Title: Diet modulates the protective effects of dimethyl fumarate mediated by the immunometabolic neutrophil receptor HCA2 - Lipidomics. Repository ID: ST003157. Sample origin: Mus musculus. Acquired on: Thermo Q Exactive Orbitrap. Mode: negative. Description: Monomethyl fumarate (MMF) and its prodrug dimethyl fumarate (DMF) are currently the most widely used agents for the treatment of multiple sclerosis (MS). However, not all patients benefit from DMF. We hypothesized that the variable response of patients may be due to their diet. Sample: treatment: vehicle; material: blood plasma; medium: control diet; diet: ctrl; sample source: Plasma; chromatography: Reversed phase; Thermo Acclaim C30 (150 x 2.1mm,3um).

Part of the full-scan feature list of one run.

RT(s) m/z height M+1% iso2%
905 864.6140 1.4e5 - -
905 1772.2097 1.3e5 - -
905 1093.5818 1.3e5 63 -
905 1117.6312 1.3e5 - -
905 1959.2661 1.2e5 76 -
905 890.5529 1.1e5 - -
905 1053.6104 1.1e5 - -
905 1120.6004 1.0e5 76 -
905 1161.5701 1.0e5 67 -
905 1038.5868 9.3e4 - -
905 1321.5889 9.1e4 - -
905 1188.5851 9.1e4 - -
905 1984.2743 9.0e4 194 -
905 2027.2521 8.7e4 - -
905 926.5228 8.0e4 - -
905 944.6662 7.6e4 - -
905 1229.5562 7.4e4 - -
905 1730.2472 7.4e4 - -
905 1189.5212 7.3e4 - -
905 2120.2420 7.3e4 - -
905 875.6867 7.0e4 - -
905 1029.6055 6.8e4 - -
908 1052.5429 3.4e5 62 20
908 883.6933 3.3e5 57 -
908 1120.5298 1.9e5 64 -
908 874.5969 1.6e5 44 -
908 789.5233 1.6e5 - -
908 1185.6169 1.2e5 48 -
908 887.6598 1.2e5 - -
908 1253.6035 1.0e5 45 -
908 1113.5634 6.6e4 - -
908 1256.5040 5.7e4 - -
908 378.1540 5.5e4 - -
908 1044.5741 5.4e4 - -
912 990.6502 5.8e5 56 22
912 680.5770 5.7e5 37 34
912 707.5962 5.3e5 49 -
912 898.7013 5.1e5 44 -
912 1102.8524 3.7e5 85 29
912 936.6743 3.4e5 63 -
